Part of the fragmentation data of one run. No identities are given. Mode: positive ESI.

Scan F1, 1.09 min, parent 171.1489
89.0717:999 171.1496:673 72.0453:537 83.0863:97 130.1379:24

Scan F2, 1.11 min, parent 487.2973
57.0709:999 375.1732:536 319.1085:206 431.2351:201 487.2997:95 263.0474:62 465.8053:48

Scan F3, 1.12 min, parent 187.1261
88.0224:999 187.1272:225 83.0863:188 83.9391:32

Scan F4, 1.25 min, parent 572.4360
89.0605:999 133.0863:530 85.1020:411 71.0865:393 57.0709:253 177.1125:135 83.0864:91 117.0915:69 73.0657:65 87.0448:60 99.1174:46 572.4390:40 141.1644:32 97.1016:22 221.1392:20 134.0900:20 131.0698:14 86.1053:11

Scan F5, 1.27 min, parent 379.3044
89.0605:999 133.0863:478 85.1020:456 71.0864:444 57.0709:338 83.0864:91 239.1492:90 177.1126:66 99.1175:44 379.3069:43 151.0965:33 73.0657:23 97.1020:22 90.0639:21 195.1238:21 86.1053:21 141.1643:19 72.0900:17

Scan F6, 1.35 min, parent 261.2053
71.0865:999 103.0397:977 85.1020:889 57.0710:759 121.0499:309 75.0450:86 99.1175:30 86.1053:21 53.0032:17 72.0895:16 107.0712:14 58.0742:12 85.8994:11 66.9418:11 73.0443:11

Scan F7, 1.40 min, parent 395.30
89.0605:999 133.0863:681 85.1020:406 71.0864:383 57.0709:276 379.3062:206 239.1493:181 83.0863:178 177.1125:93 151.0968:43 99.1175:42 141.1641:36 97.1019:31 73.0657:31 69.0708:29 195.1230:26 87.0448:23 117.0913:20

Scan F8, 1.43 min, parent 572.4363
89.0605:999 133.0862:521 85.1020:412 71.0865:370 57.0709:267 177.1124:123 83.0864:100 117.0916:65 73.0657:63 87.0448:57 141.1643:41 572.4362:37 99.1176:36 69.0707:15 229.2170:15 131.0706:12 273.2433:12 221.1382:12

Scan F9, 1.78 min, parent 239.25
89.0605:999 133.0864:362 239.2487:214 90.0640:23 134.0900:22 177.1127:20 151.0971:18 87.0451:15 107.0713:14

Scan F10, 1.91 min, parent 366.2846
103.0396:999 163.0969:832 85.1020:788 71.0865:737 57.0710:529 87.0449:504 59.0502:477 209.1023:467 147.1019:346 103.0759:342 83.0864:235 89.0605:232 191.0916:211 77.0606:186 349.2590:173 165.1129:140 107.0709:91 81.0706:40

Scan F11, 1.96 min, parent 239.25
89.0605:999 133.0863:377 239.2483:177 90.0639:36 177.1129:31 151.0967:31 107.0708:20 134.0899:18 87.0448:17

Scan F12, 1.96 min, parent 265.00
241.9879:999 265.0035:634 223.9772:346 256.0038:258 119.0492:36

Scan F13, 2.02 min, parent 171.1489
89.0718:999 171.1500:580 72.0454:566 114.0922:124 83.0867:75 55.0553:52 154.1234:52 139.0030:45 125.0967:44 70.0663:38 69.0709:37 96.0810:31 86.0975:30 111.0082:28

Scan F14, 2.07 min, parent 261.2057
87.0449:999 71.0865:706 103.0397:633 85.1020:628 57.0710:456 127.0760:406 59.0502:392 121.0502:216 89.0606:174 69.0345:55 133.0864:44 83.0864:39 57.0345:38 218.8868:37 149.0236:35 64.0333:27

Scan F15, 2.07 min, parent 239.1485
89.0605:999 133.0864:406 157.1706:33 239.1488:29

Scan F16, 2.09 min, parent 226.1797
226.1802:999 81.0709:665 180.1751:645 95.0861:499 83.0862:494 163.1483:416 97.1020:332 107.0862:288 69.0707:232 121.1019:196 67.0553:113 181.1591:94 198.1848:94 57.0710:93 97.0653:90 93.0707:81 55.0553:80 173.1329:77

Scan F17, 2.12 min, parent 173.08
173.0795:999 114.0920:159 144.1409:47 113.0723:38 66.0483:36

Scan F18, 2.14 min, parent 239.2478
89.0605:999 239.2490:700 133.0864:339 132.0085:35 73.0291:26 85.8828:24 61.0154:24

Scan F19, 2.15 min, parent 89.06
70.0661:999 72.0453:860 89.0605:318 71.0695:56

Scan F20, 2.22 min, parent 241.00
241.0040:999 213.9930:311 232.0034:133 139.9158:83 89.0600:71 84.0323:62 56.8912:59 75.0065:58

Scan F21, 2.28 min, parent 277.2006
83.0864:999 103.0397:301 57.0710:224 121.0501:180 69.0708:172 89.0606:150 97.1019:133 81.0707:112 55.0553:103 127.0759:99 71.0866:34 84.0897:31 261.2783:25 133.0861:24 241.9612:23 69.9075:22

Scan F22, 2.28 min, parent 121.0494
103.0396:999 75.0449:412 93.0705:157 94.0657:31 104.0432:27 84.0651:21 59.0121:21 91.0543:20

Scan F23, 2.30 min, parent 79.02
79.0221:999 63.9987:773 61.0117:237 62.0195:81 62.9909:28

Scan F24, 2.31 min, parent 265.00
241.9882:999 223.9767:342 256.0039:341 89.0605:42 59.0503:39 133.0873:34 79.0254:28 196.9675:28 54.0450:21 52.9124:21

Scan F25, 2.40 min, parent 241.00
241.0038:999 60.0454:893 213.9931:288 232.0033:86

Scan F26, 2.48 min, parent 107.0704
91.0551:999 79.0551:278 105.0708:188 61.0896:150

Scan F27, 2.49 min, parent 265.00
241.9881:999 265.0037:762 223.9775:359 256.0034:241 255.3204:44 85.0654:41 173.1333:37

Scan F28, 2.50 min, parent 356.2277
103.0396:999 147.0655:272 87.0447:121 89.0605:109 59.0502:106 119.0708:77 205.1075:58 103.0759:54 133.0863:47 73.0293:19 80.0552:19 107.0710:18 339.2040:18 131.0703:16 241.8813:14 263.1492:13 305.8469:13 104.0428:12

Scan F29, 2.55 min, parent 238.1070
238.1080:999 72.0454:298 121.0652:294 60.0455:199 88.0401:125 103.0397:103 136.0762:73 147.0812:45 90.0559:44 89.0606:36 149.0601:36 134.0611:34 192.1021:28 220.0985:24 175.0750:22 106.9838:19 133.0856:19 107.0500:18

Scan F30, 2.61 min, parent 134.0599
134.0605:999 106.0657:528 91.0552:310 79.0550:241 116.0501:143 74.0609:123 88.0766:59 106.0867:44 104.0497:41 116.0710:35 56.0505:34

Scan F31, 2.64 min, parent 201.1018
201.1029:999 184.1001:140 69.0456:129 130.0658:108 118.0657:103 137.0714:57 95.0612:56 116.0501:47 74.0974:33 168.9038:27 102.0921:22 99.8998:22

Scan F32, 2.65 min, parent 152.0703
134.0605:999 133.0527:281 120.0450:278 105.0583:155 104.0501:149 152.0701:92 80.0503:77 59.0740:58 58.0662:52 135.0638:51 108.0450:50 121.0481:48 92.0263:39 110.0371:24 106.0662:23 116.0501:18 89.0605:18 93.0707:13

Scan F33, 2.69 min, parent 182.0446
182.0462:999 164.0342:457 108.0451:353 154.0502:296 136.0397:271 110.0608:208 95.0136:180 95.0499:102 100.0508:54 67.0550:47 53.0397:35

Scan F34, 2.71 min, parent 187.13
88.0224:999 187.1269:392 83.0865:170 105.0486:44 106.0593:41 87.9952:38 61.0616:34

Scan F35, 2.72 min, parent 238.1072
72.0453:999 238.1083:167 107.0498:143 102.0558:82 74.0610:58 86.0608:54 60.0454:45 220.0972:40 149.0599:37 190.0864:23 121.0651:20 136.0763:17 161.0603:16 170.7957:11 56.0505:11

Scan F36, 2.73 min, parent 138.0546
138.0554:999 110.0607:877 111.0444:625 82.0660:274 120.0448:120 67.0553:89 81.0708:75 65.0397:69 123.8560:61 69.0343:59 93.0342:54 55.9579:45 96.0446:44 55.0188:42

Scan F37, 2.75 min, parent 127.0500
127.0507:999 95.0611:318 110.0243:251 84.0452:144 109.0404:110 57.0457:98 58.0297:68 82.0659:35 108.0452:33 87.0559:25 110.0604:22 85.8725:17 86.0974:17 86.0610:17 91.0974:16 71.0767:16 64.9281:15 90.0791:14

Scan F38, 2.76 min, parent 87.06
87.0561:999 70.0661:107 59.0613:24 70.0296:13

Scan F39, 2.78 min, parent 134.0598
74.0609:999 134.0604:684 106.0658:303 56.0505:245 91.0549:183 79.0551:111 116.0499:98 104.0500:51 116.0712:38 105.0340:17 78.0472:17 107.0500:17 107.0694:17

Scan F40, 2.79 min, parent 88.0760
88.0765:999 70.0661:282 72.0454:42

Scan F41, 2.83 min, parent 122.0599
94.0659:999 122.0605:414 95.0499:242 95.0692:52 53.0396:45 67.0551:28 65.0396:24 81.0705:11

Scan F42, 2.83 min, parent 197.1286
179.1192:999 180.0661:415 197.1292:338 152.0708:77

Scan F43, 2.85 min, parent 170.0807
152.0709:999 170.0815:274 134.0603:131 89.0717:73 153.0741:63 72.0453:46 142.0977:22 125.0712:12 86.0605:11

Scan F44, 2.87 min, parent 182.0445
182.0452:999 164.0345:563 154.0502:345 136.0395:253 108.0449:229 110.0608:207 95.0135:135 71.0500:93 100.0513:79 163.0503:34 80.0504:34 165.0382:29 82.0662:27

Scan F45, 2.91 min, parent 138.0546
138.0553:999 110.0607:964 111.0446:735 120.0448:272 82.0659:213 65.0396:102 67.0550:82 80.0502:57 95.0506:44 121.9648:41 54.0431:37

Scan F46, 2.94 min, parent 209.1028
137.0461:999 209.1033:174 120.0814:104 121.0847:27 138.0490:24 133.8363:21 87.0448:19 51.9101:16

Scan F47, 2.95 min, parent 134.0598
134.0604:999 74.0610:891 106.0658:448 91.0550:278 56.0505:222 79.0551:147 116.0501:140 104.0501:71 116.0710:41 53.0396:30 109.0651:17 105.0342:14 124.0521:13 78.0474:12 120.0449:11 105.0581:11 75.0646:10 132.0447:10

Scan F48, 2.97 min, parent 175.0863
175.0871:999 158.0841:186 133.0765:175 106.0658:155 84.0453:108 98.9849:96 114.0554:36 128.1078:32 134.0606:27 86.0972:26 140.0689:19

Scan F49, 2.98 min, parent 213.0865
213.0871:999 88.0765:330 140.1573:62 107.0858:52 81.0751:51

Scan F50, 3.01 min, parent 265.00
241.9878:999 223.9777:345 256.0038:283 99.0569:30 237.9937:30 208.9904:24 222.8483:23 57.9044:19

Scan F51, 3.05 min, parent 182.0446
182.0452:999 154.0505:611 164.0345:600 136.0398:369 108.0448:251 100.0514:233 110.0609:109 163.0508:100 83.0865:87 136.0758:72 91.8658:70 121.1021:64 69.9506:61

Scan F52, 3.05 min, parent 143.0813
143.0819:999 72.0816:268 60.0454:110 98.0610:39 84.0451:29 97.0766:22 70.0660:21 96.9902:21 140.1095:21 125.0718:20 55.0188:18 61.9467:17

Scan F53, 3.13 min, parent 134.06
74.0610:999 134.0605:264 56.0506:223 106.0661:114 91.0548:82 79.0551:69 116.0714:68 116.0505:21 89.0607:17 73.0657:12

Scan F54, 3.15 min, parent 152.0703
134.0606:999 120.0451:231 133.0530:165 105.0580:135 152.0705:121 104.0500:119 59.0739:111 58.0662:108 80.0505:82 71.0501:55 107.0867:34 135.0642:30 110.0367:25 91.9216:25 92.0262:22 98.0220:21 72.9218:20 73.9077:20

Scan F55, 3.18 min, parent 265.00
241.9879:999 223.9773:409 256.0038:287 241.9640:48 162.0912:25 250.9511:23 147.0036:22

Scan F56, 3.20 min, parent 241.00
241.0040:999 213.9937:291 232.0037:146 223.9772:112 148.8460:64 73.0294:61 182.0911:61 92.1064:57

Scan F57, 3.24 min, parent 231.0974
231.0982:999 81.0456:887 99.0560:299 84.0453:92 126.0556:62 174.0762:25 73.0293:24 114.0551:21 87.0450:16 222.8522:15 83.0140:15 141.0676:14

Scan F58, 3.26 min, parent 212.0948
212.0959:999 88.0765:124 123.0113:102 108.8531:60 68.0691:56 194.8382:56

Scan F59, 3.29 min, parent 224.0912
224.0923:999 107.0499:146 60.0454:139 72.0454:134 122.0608:114 120.0446:100 178.0867:79 120.8993:68 161.0594:59 99.9458:59

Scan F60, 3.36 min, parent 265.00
241.9881:999 223.9777:385 256.0037:289 109.0289:41 85.0658:34 82.0132:25 55.0608:24

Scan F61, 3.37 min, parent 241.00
241.0039:999 213.9938:450 232.0035:263 223.9778:123 60.0453:112 51.0379:60

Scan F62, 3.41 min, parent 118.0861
118.0868:999 100.0764:230 59.0739:104 58.0661:101 72.0818:48 91.0546:40 70.0661:23 59.0503:22 74.0609:15 78.0685:13 63.9182:10

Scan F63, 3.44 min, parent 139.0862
121.0766:999 139.0867:541 107.0614:84 83.0864:73 80.0503:70 121.0404:57 81.0456:45 124.0411:39 113.0356:38 88.0165:35 75.0824:32

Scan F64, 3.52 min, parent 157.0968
139.0870:999 107.0612:510 157.0978:216 132.0810:39 75.0445:36 57.9483:32

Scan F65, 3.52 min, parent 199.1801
74.0974:999 100.0765:228 69.0708:190 199.1813:148 111.1174:56 135.0557:37 142.1227:31

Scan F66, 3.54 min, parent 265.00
241.9876:999 265.0038:891 256.0032:327 223.9776:323 196.9678:31 131.8979:30 194.8333:29 203.2134:27 193.0377:25

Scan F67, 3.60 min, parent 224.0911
224.0922:999 72.0453:310 107.0498:297 60.0454:252 88.0402:117 122.0606:95 161.0601:70 133.0654:53 160.0755:42 90.0555:28 178.0864:23 165.0541:23 135.0441:15 206.0818:14 218.1092:14 119.0505:12 64.0017:11 85.0287:11

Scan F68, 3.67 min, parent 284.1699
99.0446:999 103.0395:275 89.0606:237 161.0815:97

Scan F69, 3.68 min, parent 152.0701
134.0604:999 152.0710:624 59.0740:290 58.0662:279 71.0500:78 135.0641:48 114.9253:48

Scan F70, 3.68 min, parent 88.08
88.0765:999 70.0661:292 69.9933:136 72.0454:33

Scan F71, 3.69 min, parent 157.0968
139.0869:999 107.0609:620 157.0974:199 125.0713:37 140.0903:26 81.0456:25 130.0654:25 82.9687:24 126.0914:23

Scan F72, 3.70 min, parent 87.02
69.9933:999 87.0197:410 70.0660:183

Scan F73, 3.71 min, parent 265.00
241.9881:999 265.0036:760 223.9775:387 256.0043:249 66.9321:20 61.0925:19

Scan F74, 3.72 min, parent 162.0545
162.0553:999 105.0339:118 134.0603:102 87.0451:36

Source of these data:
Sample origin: Caulobacter_sp
Acquired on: Q Exactive
Preparation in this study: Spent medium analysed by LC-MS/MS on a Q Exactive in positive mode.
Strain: URHA0033
Method: Q Exactive, positive mode, LC-MS/MS
Treatment: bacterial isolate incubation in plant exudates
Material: spent medium
Study: Avena isolates exudates uptake
Tags: Avena, isolates, exudates, uptake
